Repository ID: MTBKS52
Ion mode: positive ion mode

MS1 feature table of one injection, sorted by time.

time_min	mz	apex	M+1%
4.06	416.228	3.1e1	-
4.06	310.033	2.5e1	-
4.06	571.286	1.3e1	-
4.07	1131.293	6.0e1	-
4.07	565.710	4.2e1	-
4.07	445.111	3.4e1	-
4.07	604.096	1.1e1	-
4.09	1068.099	6.0e1	-
4.09	436.017	3.8e1	-
4.09	342.077	3.2e1	-
4.09	1632.256	1.5e1	-
4.10	612.160	6.0e1	-
4.12	431.092	6.5e1	-
4.12	322.172	4.6e1	-
4.14	111.986	1.3e1	-
4.15	618.063	7.0e1	-
4.15	691.644	1.6e1	-
4.16	619.061	6.3e1	-
4.16	1693.423	4.5e1	-
4.16	591.597	3.5e1	-
4.16	1748.353	2.1e1	-
4.17	568.628	3.6e1	-
4.18	1152.292	2.8e1	79
4.18	331.546	1.4e1	-
4.22	598.167	4.8e1	-
4.23	634.227	3.2e1	-
4.24	610.252	6.3e1	-
4.26	613.143	1.7e1	-
4.28	647.099	1.4e1	-
4.29	1211.294	7.5e1	-
4.29	945.640	2.2e1	-
4.29	694.057	1.6e1	-
4.30	595.893	5.9e1	-
4.30	529.046	3.7e1	-
4.30	1189.314	2.9e1	-
4.30	602.134	1.3e1	-
4.30	518.223	1.2e1	-
4.30	530.057	1.1e1	-
4.31	567.138	1.4e1	-
4.31	317.056	1.3e1	-
4.32	186.956	3.4e1	-
4.33	157.998	1.8e1	-
4.33	169.978	1.1e1	-
4.34	611.158	5.0e1	-
4.34	128.950	4.9e1	-
4.34	279.171	3.7e1	-
4.34	593.144	3.3e1	-
4.35	112.959	1.4e1	-
4.35	156.963	1.2e1	-
4.36	741.203	5.8e1	-
4.36	579.155	3.0e1	-
4.36	117.935	1.1e1	-
4.37	113.965	4.7e1	-
4.39	179.068	6.4e1	-
4.39	518.212	3.3e1	-
4.39	147.043	3.0e1	-
4.39	105.033	2.2e1	-
4.39	665.071	2.2e1	-
4.39	608.962	2.0e1	-
4.39	112.012	1.2e1	-
4.40	756.187	5.8e1	-
4.40	755.177	5.8e1	-
4.40	1513.377	5.1e1	-
4.41	771.194	4.6e1	-
4.41	316.223	1.3e1	-
4.42	841.120	4.5e1	-
4.42	1465.276	3.3e1	-
4.42	624.128	2.7e1	-
4.45	579.167	6.8e1	-
4.45	580.157	1.8e1	-
4.47	579.156	4.2e1	-
4.47	111.981	2.1e1	-
4.48	359.167	1.3e1	-
4.50	112.013	1.9e1	-
4.51	483.235	7.2e1	-
4.51	577.137	3.2e1	-
4.51	802.211	2.3e1	-
4.52	130.966	5.1e1	-
4.52	737.069	3.4e1	-
4.52	654.125	6.2e1	-
4.52	128.952	5.1e1	-
4.52	597.152	3.2e1	-
4.53	715.132	6.4e1	-
4.53	686.142	3.7e1	-
4.53	331.075	1.8e1	-
4.53	201.119	1.2e1	-
4.54	332.212	5.2e1	-
4.57	158.000	1.8e1	-
4.57	611.162	5.5e1	-
4.57	772.024	1.4e1	-
4.58	480.224	2.2e1	-
4.59	141.958	4.1e1	-
4.59	156.964	1.2e1	-
4.61	159.961	1.4e1	-
4.62	461.773	3.9e1	-
4.62	186.956	3.5e1	-
4.63	342.223	2.4e1	-
4.63	437.990	3.1e1	-
4.63	554.215	2.1e1	-
4.63	114.975	1.4e1	-
4.64	625.176	3.3e1	-
4.64	163.131	2.5e1	-
4.65	611.166	3.3e1	-
4.66	358.141	6.0e1	-
4.66	577.143	5.2e1	-
4.66	670.171	4.8e1	-
4.67	594.154	4.4e1	-
4.67	137.060	2.7e1	-
4.68	788.199	4.6e1	-
4.68	789.186	1.9e1	-
4.68	609.173	4.7e1	-
4.68	148.051	1.6e1	-
4.68	100.507	1.4e1	-
4.70	540.239	2.2e1	-
4.72	112.017	1.9e1	-
4.73	595.166	7.3e1	-
4.73	754.248	3.1e1	-
4.74	578.154	1.7e1	-
4.74	736.399	2.5e1	-
4.74	831.228	2.2e1	-
4.75	625.168	2.7e1	-
4.75	437.996	1.9e1	-
4.76	340.061	3.1e1	-
4.76	169.973	1.4e1	-
4.78	113.963	5.3e1	-
4.78	801.220	5.0e1	-
4.78	141.957	2.9e1	-
4.79	186.955	3.7e1	-
4.79	158.003	1.8e1	-
4.79	111.981	1.4e1	-
4.80	115.963	1.5e1	-
4.82	112.014	2.0e1	-
4.83	112.960	1.1e1	-
4.84	110.015	1.4e1	-
4.85	823.199	7.3e1	-
4.85	147.042	6.1e1	-
4.85	854.130	5.8e1	-
4.85	679.081	2.6e1	-
4.86	763.179	7.0e1	-
4.86	797.642	4.1e1	50
4.86	1596.332	3.1e1	-
4.86	1571.446	3.0e1	-
4.86	565.143	2.4e1	-
4.86	1543.391	2.2e1	-
4.86	840.132	1.9e1	-
4.87	1511.405	4.1e1	90
4.87	799.164	2.6e1	-
4.87	415.053	1.3e1	-
4.88	1594.314	4.4e1	-
4.88	827.132	3.9e1	-
4.88	798.155	3.8e1	53
4.88	413.060	3.3e1	-
4.88	785.161	3.2e1	-
4.88	866.126	1.3e1	-
4.89	914.111	2.3e1	-
4.89	414.061	2.0e1	-
4.89	158.002	1.2e1	-
4.90	648.077	2.9e1	-
4.90	385.125	7.2e1	-
4.90	773.714	7.1e1	-
4.90	625.176	3.1e1	-
4.90	171.994	1.1e1	-
4.91	708.095	2.2e1	-
4.93	114.972	1.2e1	-
4.94	463.115	3.3e1	-
4.94	596.163	2.3e1	-
4.95	175.147	3.9e1	-
4.95	433.072	3.1e1	-
4.95	319.052	1.2e1	-
4.95	790.154	1.1e1	-
4.96	567.166	6.8e1	-
4.96	207.061	6.4e1	-
4.96	717.196	3.4e1	-
4.97	581.138	2.3e1	-
4.97	580.153	2.1e1	-
4.97	177.055	1.8e1	-
4.98	182.188	5.2e1	-
4.98	693.152	2.2e1	-
4.99	348.082	3.1e1	-
4.99	186.951	3.0e1	-
4.99	112.016	1.7e1	-
4.99	495.140	1.6e1	-
5.00	624.275	2.8e1	-
5.00	757.200	1.6e1	-
5.05	130.965	5.7e1	-
5.05	569.815	3.5e1	-
5.05	638.174	2.3e1	-
5.06	139.975	1.1e1	-
5.07	655.185	3.6e1	-
5.07	111.986	1.4e1	-
5.08	186.956	3.9e1	-
5.09	113.963	6.0e1	-
5.09	348.062	1.7e1	-
5.11	110.016	1.4e1	-
5.12	553.230	1.7e1	-
5.12	796.118	1.2e1	-
5.13	552.254	4.1e1	-
5.13	111.980	1.2e1	-
5.14	569.185	6.9e1	37
5.14	112.958	1.5e1	-
